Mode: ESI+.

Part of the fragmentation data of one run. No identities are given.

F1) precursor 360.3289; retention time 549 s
strong (>30%): 100.116 158.965 162.952 198.088 226.960 241.193 345.210 357.275
medium (5-30%): 334.668

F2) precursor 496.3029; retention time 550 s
strong (>30%): 135.011 158.967 226.954 360.330
medium (5-30%): 140.962 301.226 329.243 350.231 361.349 363.183 376.301 396.992 439.274 494.568

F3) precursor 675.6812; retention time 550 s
strong (>30%): 200.955 321.317 338.344 339.347 538.527
medium (5-30%): 142.130 153.133 156.140 212.202 255.248 265.970 291.231 338.227 537.846

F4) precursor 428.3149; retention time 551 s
strong (>30%): 158.967 226.956
medium (5-30%): 140.960 151.147 156.934 193.087 222.912 257.156 311.867 312.300 326.918

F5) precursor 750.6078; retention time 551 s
strong (>30%): 184.075 413.275
medium (5-30%): 129.987 135.006 158.970 302.135 343.267 360.314 413.326 413.368 414.275 523.807 524.837 686.791

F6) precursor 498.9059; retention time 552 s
strong (>30%): 158.966 226.954
medium (5-30%): 179.065 196.208 208.211 239.958 256.882 286.914 300.884 321.186 362.872 415.268 433.209 437.253

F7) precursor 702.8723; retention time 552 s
strong (>30%): 226.955
medium (5-30%): 240.933 294.944 360.370 361.328 362.935 365.200 387.106 430.938 435.341 462.365 513.780 601.867 700.377

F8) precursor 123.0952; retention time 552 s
strong (>30%): 106.067 107.075
medium (5-30%): 92.047 105.070 107.106 109.071 120.084 121.085
weak (<5%): 106.885

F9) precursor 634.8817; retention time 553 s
strong (>30%): 226.955
medium (5-30%): 143.014 158.964 208.091 227.959 229.039 274.089 297.246 360.333 390.842 430.913 433.201 450.815 592.413

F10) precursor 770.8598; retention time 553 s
strong (>30%): 184.074 226.953 362.930
medium (5-30%): 104.107 185.080 228.955 294.941 413.272 430.920 586.292 616.327 647.391 711.550 759.554

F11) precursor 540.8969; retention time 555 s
strong (>30%): 200.955 336.930
medium (5-30%): 135.005 158.965 185.080 226.961 270.977 284.291 425.223 463.821 472.264 476.873 516.879 538.424

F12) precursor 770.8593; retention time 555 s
strong (>30%): 158.965 164.013 184.076 226.952 294.942 329.236 347.198 362.934 381.301 414.267 487.349 489.418 591.726 700.045

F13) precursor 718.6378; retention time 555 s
strong (>30%): 184.074 226.951 288.254 360.324 381.301 470.846
medium (5-30%): 361.331 362.349 376.895 515.803 522.828 557.848 577.521 715.441

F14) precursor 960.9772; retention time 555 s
strong (>30%): 226.953 227.962 343.042 470.726 537.380 620.484 627.818 690.013 703.757 708.750 798.259 814.677 824.654 960.991

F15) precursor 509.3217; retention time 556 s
strong (>30%): 142.941 220.935 224.905 262.900 268.298 322.271 323.190 325.890 431.202 435.237 441.299 443.182 493.557 507.327

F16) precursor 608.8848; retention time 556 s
strong (>30%): 158.964 200.955 251.131 268.940 605.421
medium (5-30%): 117.093 123.114 135.006 140.969 250.148 354.119 377.150 470.825 579.316

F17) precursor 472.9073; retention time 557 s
strong (>30%): 110.061 132.990 135.001 158.962 200.956 202.989 224.929 265.969 300.232 313.197 361.327 416.262 469.388 471.354

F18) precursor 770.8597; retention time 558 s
strong (>30%): 184.074 226.954 362.925
medium (5-30%): 129.092 180.075 184.109 185.077 228.952 294.945 375.093 413.264 430.930 521.827 709.526

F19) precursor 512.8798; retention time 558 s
strong (>30%): 142.939 144.938 242.927 510.374 510.565
medium (5-30%): 106.949 129.088 193.051 211.099 226.951 264.128 311.147 367.275 450.847

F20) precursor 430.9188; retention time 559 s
strong (>30%): 158.966 226.953
medium (5-30%): 90.979 151.076 161.016 198.887 280.098 293.147 297.140 311.303 322.868 429.266 429.295 429.353

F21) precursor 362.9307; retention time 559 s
strong (>30%): 90.979 158.966 182.896 226.958 230.059 240.057 279.898 282.886 323.233 341.121 360.125
medium (5-30%): 214.160

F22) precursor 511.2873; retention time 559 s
strong (>30%): 142.940
medium (5-30%): 158.966 183.961 235.097 247.098 254.282 258.281 263.175 300.919 360.850 420.863 466.856 467.803 474.893

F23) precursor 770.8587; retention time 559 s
strong (>30%): 184.074 226.952 413.275 430.920
medium (5-30%): 158.966 164.925 185.077 294.946 431.923 432.940 476.794 632.814 692.865 767.583

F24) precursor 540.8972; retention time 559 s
strong (>30%): 200.955
medium (5-30%): 123.046 129.989 211.102 226.957 226.981 268.963 270.984 275.154 360.329 384.338 469.272 475.400 538.862

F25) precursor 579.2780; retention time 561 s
strong (>30%): 142.941 164.921
medium (5-30%): 129.996 144.958 161.140 200.953 270.981 312.880 330.885 365.131 373.169 386.065 576.407 576.880

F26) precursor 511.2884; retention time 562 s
strong (>30%): 142.940
medium (5-30%): 144.944 184.069 222.904 225.075 226.951 237.112 331.178 405.804 443.300 474.351 508.338 508.587 509.355

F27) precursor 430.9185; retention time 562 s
strong (>30%): 158.966
medium (5-30%): 125.108 175.145 203.105 226.957 236.135 249.076 260.107 261.058 282.879 302.897 311.302 429.258 429.320

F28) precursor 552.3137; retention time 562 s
strong (>30%): 142.939
medium (5-30%): 125.097 141.862 143.943 145.051 145.104 193.090 240.943 259.248 437.836 456.882 464.340 549.340 550.627

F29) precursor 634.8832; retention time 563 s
strong (>30%): 226.954
medium (5-30%): 142.940 158.966 227.960 257.217 304.926 345.243 362.931 363.357 415.219 526.867 568.944 592.738 616.510

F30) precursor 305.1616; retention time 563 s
strong (>30%): 91.051 212.240 246.223 290.183 305.162
medium (5-30%): 103.977

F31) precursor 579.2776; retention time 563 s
strong (>30%): 142.939 164.921 330.892
medium (5-30%): 144.931 223.124 282.314 297.312 303.153 312.885 340.871 348.906 387.874 460.364 536.624

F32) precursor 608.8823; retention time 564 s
strong (>30%): 135.006 200.954 226.956 260.065 353.015 392.863 402.304 413.287
medium (5-30%): 129.992 221.977 264.963 343.227 576.340 606.417

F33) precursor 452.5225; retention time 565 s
strong (>30%): 452.526
medium (5-30%): 137.063 173.078 179.182 187.037 214.070 226.951 240.915 300.884 322.865 381.313 386.182 414.267 450.257

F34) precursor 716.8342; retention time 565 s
strong (>30%): 158.967 184.072 197.076 200.953 226.949 232.912 243.945 363.251 380.338 398.877 516.845 527.338 558.845 575.512

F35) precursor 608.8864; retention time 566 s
strong (>30%): 200.959 226.951 336.931 404.922
medium (5-30%): 249.158 253.122 268.963 329.222 334.999 338.978 405.067 473.216 594.328 606.382

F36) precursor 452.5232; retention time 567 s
strong (>30%): 452.525
medium (5-30%): 134.020 167.070 172.113 183.020 204.936 228.173 231.086 292.163 303.229 322.861 330.252 407.265 413.287

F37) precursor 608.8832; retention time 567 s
strong (>30%): 200.954 270.977 336.938
medium (5-30%): 129.986 132.988 134.997 226.953 249.114 250.199 269.094 292.272 319.299 390.854 607.338

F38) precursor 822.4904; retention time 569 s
strong (>30%): 822.489
medium (5-30%): 179.145 184.073 250.173 276.946 279.266 346.861 514.890 560.479 640.800 670.064 676.742 748.684 763.567

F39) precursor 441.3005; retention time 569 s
strong (>30%): 123.057 170.972 224.947 240.890 262.901 305.149 313.127 315.166 346.887 357.144 438.514 439.324 439.499
medium (5-30%): 324.863

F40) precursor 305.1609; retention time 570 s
strong (>30%): 121.100 187.094 212.237 287.150 305.159

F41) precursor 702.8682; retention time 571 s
strong (>30%): 226.955
medium (5-30%): 158.966 294.938 330.910 339.294 362.926 363.940 394.890 414.854 421.243 430.920 431.920 522.805 588.844

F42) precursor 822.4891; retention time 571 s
strong (>30%): 637.826 820.633 822.487
medium (5-30%): 158.972 184.082 366.909 381.297 413.898 423.239 473.393 532.478 570.754 670.775 690.285

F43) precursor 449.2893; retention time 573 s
strong (>30%): 109.067 132.967 142.940 188.985 193.090 226.957 235.130 240.125 249.155 261.187 279.130 362.863 383.305 447.302

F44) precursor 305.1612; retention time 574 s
strong (>30%): 91.059 129.987 200.925 212.241 264.099 305.158
medium (5-30%): 234.901 292.169

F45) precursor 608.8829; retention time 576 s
strong (>30%): 200.953 336.933
medium (5-30%): 135.001 158.966 202.989 226.959 256.130 259.097 261.145 268.945 270.977 279.123 463.315 488.903

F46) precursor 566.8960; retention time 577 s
strong (>30%): 158.967 226.956
medium (5-30%): 143.014 165.167 218.940 223.002 227.956 252.211 294.942 298.342 371.095 564.368 564.632 564.869

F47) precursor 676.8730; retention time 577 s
strong (>30%): 200.953 226.954 265.116 336.933 337.934
medium (5-30%): 265.967 312.873 357.200 395.167 450.802 482.832 501.810 505.419 506.834

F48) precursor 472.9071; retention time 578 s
strong (>30%): 194.122 200.953
medium (5-30%): 135.005 137.056 158.967 165.054 189.016 200.071 202.992 268.947 312.163 312.887 371.237 470.333

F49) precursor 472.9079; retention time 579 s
strong (>30%): 158.970 200.955 429.378
medium (5-30%): 191.104 195.139 200.068 202.958 209.082 260.955 329.164 415.061 443.832 471.235 471.361

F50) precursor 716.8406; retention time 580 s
strong (>30%): 184.073 226.953 311.930
medium (5-30%): 200.955 243.950 264.277 313.204 360.333 379.981 417.896 490.846 551.801 558.798 713.425

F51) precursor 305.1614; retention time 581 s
strong (>30%): 51.966 212.242 213.240 214.259 264.177 287.143 290.203 305.164

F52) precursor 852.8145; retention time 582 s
strong (>30%): 150.990 226.953 270.981 446.900 447.914 514.010 531.303 582.971 585.040 654.790 692.818
medium (5-30%): 255.935 378.915 850.655

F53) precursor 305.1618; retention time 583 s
strong (>30%): 123.973 212.238
medium (5-30%): 173.120 241.042 243.271 256.056 303.125

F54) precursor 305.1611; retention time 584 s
strong (>30%): 212.236 305.161
medium (5-30%): 290.183 293.126
weak (<5%): 114.919

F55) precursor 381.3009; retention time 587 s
strong (>30%): 165.036 217.103 259.144 315.212 342.224 343.223
medium (5-30%): 158.967 202.072 217.127 218.110 231.110 259.164 313.201 340.357

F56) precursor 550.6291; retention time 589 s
strong (>30%): 550.630
medium (5-30%): 142.939 192.087 199.967 270.139 283.308 366.900 380.113 416.900 451.233 460.834 516.286 517.477 547.401

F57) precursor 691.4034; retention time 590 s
strong (>30%): 691.403
medium (5-30%): 137.063 150.128 165.054 218.926 226.958 235.133 285.009 362.921 420.897 425.243 440.881 505.392 680.770

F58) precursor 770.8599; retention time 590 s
strong (>30%): 226.954 362.930 430.923
medium (5-30%): 158.966 206.060 294.941 363.938 409.292 498.902 519.824 581.790 588.873 613.268 768.597

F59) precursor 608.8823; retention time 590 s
strong (>30%): 90.979 172.116 180.105 200.954 226.952 255.239 283.325 336.924 437.195 444.201
medium (5-30%): 265.963 271.121 426.319 521.600

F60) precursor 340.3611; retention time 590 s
strong (>30%): 340.360
medium (5-30%): 102.091 116.102 158.155 179.067 183.055 200.203 201.210 270.771 278.186 298.287 320.192 338.198

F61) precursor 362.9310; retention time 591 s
strong (>30%): 90.977 109.084 158.964 182.888 226.957 240.061 282.883 300.898
medium (5-30%): 159.970 176.975 230.063 242.053 344.330 350.104

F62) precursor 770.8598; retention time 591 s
strong (>30%): 184.076 226.953 294.943 362.928 430.927
medium (5-30%): 158.968 174.953 265.965 413.276 430.921 498.905 551.296 626.283 627.758

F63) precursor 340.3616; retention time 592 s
strong (>30%): 102.095 135.001 161.980 191.016 201.210 225.108 340.360
medium (5-30%): 103.099 116.107 151.086 167.034 184.204 197.137 228.227

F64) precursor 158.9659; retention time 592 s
strong (>30%): 105.072 120.079 131.063 133.009 145.080 146.083 157.088
medium (5-30%): 143.085 145.104

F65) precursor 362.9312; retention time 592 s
strong (>30%): 158.964 226.954
medium (5-30%): 90.978 109.099 123.117 159.965 162.069 186.939 197.087 230.068 241.057 300.895

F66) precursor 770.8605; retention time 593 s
strong (>30%): 226.954 362.933
medium (5-30%): 117.095 158.965 184.071 227.962 255.977 294.940 430.922 488.815 589.564 624.372 625.292 711.709

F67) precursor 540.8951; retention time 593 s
strong (>30%): 200.955
medium (5-30%): 132.986 147.992 158.966 197.980 210.082 236.138 243.209 265.970 311.168 336.929 339.183 361.966 378.919

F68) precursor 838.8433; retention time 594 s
strong (>30%): 294.941 362.928 430.917 472.909
medium (5-30%): 191.032 226.955 305.173 364.318 431.922 498.911 568.916 674.274 695.713 774.527

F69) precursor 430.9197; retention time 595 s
strong (>30%): 158.966
medium (5-30%): 90.974 135.001 159.138 159.973 160.974 165.096 177.102 180.915 190.103 197.098 226.951 312.296 370.229

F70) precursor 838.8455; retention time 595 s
strong (>30%): 226.956 362.932 363.937 430.919
medium (5-30%): 135.004 388.360 430.967 431.918 498.909 638.811 641.757 759.752 768.591 835.658

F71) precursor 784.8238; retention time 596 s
strong (>30%): 184.074 185.088 207.993 226.957 243.939 469.448 534.851 535.869 556.838 571.786 582.275 606.799 782.209 783.183

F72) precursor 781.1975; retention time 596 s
strong (>30%): 120.964 158.966 200.960 226.952 372.899 389.270 398.882 437.199 482.793 488.851 534.943 601.277 629.475 781.189

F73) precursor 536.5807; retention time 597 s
strong (>30%): 536.583
medium (5-30%): 128.952 129.983 135.006 158.968 198.980 200.953 226.951 265.970 282.286 322.879 405.848 445.120 458.841

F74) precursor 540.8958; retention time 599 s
strong (>30%): 158.969 200.954
medium (5-30%): 129.986 135.006 183.001 198.946 201.967 265.971 269.136 310.975 537.583 538.327 538.595 539.283

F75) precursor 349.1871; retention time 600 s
strong (>30%): 349.187
medium (5-30%): 216.046 227.068 235.127 238.754 289.133 335.163 347.191 347.217

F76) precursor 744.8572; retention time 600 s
strong (>30%): 135.006 184.076 200.956 226.953 265.967 336.931 404.919
medium (5-30%): 227.965 268.938 270.978 304.131 341.875 405.924 742.579

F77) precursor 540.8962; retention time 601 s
strong (>30%): 200.954 226.954
medium (5-30%): 90.977 135.005 142.933 160.966 191.026 202.989 227.128 263.126 265.961 344.219 492.567 538.590

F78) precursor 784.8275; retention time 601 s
strong (>30%): 122.094 158.964 184.077 226.956 294.941 337.240 362.931 367.184 375.946 378.921 379.921 466.866 553.302 782.604

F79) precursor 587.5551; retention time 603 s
strong (>30%): 584.895 587.557
medium (5-30%): 177.054 200.947 226.949 244.029 245.125 247.057 287.106 333.206 374.242 434.764 556.824 585.492

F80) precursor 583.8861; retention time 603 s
strong (>30%): 158.965 174.953 219.137 226.954 242.924 243.941 265.972 282.281 282.916 308.905 338.139 383.095 402.867 536.575

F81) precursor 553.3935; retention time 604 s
strong (>30%): 263.199 313.181 315.191 550.632 551.344 551.634
medium (5-30%): 132.990 184.893 216.926 243.942 269.115 314.187 351.189 408.901

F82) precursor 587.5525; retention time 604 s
strong (>30%): 587.552
medium (5-30%): 158.963 187.034 200.958 226.951 240.921 249.941 272.920 381.293 413.263 421.165 521.468 585.386 585.882

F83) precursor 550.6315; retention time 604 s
strong (>30%): 313.183 322.854 547.354 550.636
medium (5-30%): 162.944 197.073 200.150 226.951 245.228 312.170 312.898 323.162 344.127 547.401

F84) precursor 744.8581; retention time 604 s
strong (>30%): 158.965 226.955 268.963 336.929 404.922 414.303 472.905 509.247 541.883 550.843 608.890 619.320 629.824 742.583

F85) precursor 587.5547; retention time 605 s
strong (>30%): 587.552
medium (5-30%): 158.965 161.019 178.099 189.040 200.964 233.120 316.166 322.901 361.244 431.198 441.295 585.338 585.482

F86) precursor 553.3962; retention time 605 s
strong (>30%): 226.957 313.185 551.636
medium (5-30%): 158.966 197.101 213.035 223.096 238.991 263.217 313.877 314.185 422.854 550.315 550.628

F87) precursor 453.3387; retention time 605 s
strong (>30%): 187.037
medium (5-30%): 90.975 136.009 141.983 150.067 188.037 193.087 197.025 197.078 252.882 301.143 318.851 318.996 385.205

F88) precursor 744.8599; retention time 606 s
strong (>30%): 123.042 184.075 200.956 226.954 336.927 337.931 384.327 404.937 430.916 431.922 506.838 516.820 606.417 616.801

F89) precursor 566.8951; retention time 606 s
strong (>30%): 158.966 226.953
medium (5-30%): 159.969 165.093 227.957 228.955 229.003 282.289 294.938 309.212 310.307 328.345 534.294 564.604

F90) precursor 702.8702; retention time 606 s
strong (>30%): 226.954 362.929
medium (5-30%): 158.967 159.960 195.005 227.958 294.948 295.952 305.104 359.234 413.223 430.930 446.326 549.755

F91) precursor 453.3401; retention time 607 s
strong (>30%): 187.039
medium (5-30%): 90.975 140.958 158.970 188.054 195.957 205.049 272.989 296.345 377.201 386.190 413.275 435.224 450.245
